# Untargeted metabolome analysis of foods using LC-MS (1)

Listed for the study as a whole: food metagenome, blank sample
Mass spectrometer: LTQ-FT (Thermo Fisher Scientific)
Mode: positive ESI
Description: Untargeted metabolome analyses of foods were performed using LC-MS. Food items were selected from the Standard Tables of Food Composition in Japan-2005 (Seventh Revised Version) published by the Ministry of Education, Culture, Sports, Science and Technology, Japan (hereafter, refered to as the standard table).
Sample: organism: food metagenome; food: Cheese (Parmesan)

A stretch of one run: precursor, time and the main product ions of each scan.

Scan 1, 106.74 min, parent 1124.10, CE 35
613.655,100

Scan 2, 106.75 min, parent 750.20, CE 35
546.929,100
676.225,55

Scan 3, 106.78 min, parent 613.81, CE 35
391.857,100

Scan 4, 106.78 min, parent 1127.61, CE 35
726.593,100

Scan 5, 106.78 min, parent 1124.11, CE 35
700.578,100

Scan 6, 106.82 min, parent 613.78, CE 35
237.587,100

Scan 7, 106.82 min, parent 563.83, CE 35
387.086,100

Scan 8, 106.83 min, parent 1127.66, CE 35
827.209,56
923.468,70
1054.613,100

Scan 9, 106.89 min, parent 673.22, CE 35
303.795,100

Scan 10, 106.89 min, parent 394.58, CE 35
195.286,100
365.649,39

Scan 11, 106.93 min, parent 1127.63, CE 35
511.137,24
1032.571,100

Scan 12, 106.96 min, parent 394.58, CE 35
378.629,100

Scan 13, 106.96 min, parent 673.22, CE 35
210.884,100

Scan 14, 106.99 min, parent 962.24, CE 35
260.467,100

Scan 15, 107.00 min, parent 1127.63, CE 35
301.788,31
807.511,100

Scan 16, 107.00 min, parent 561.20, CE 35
356.512,100
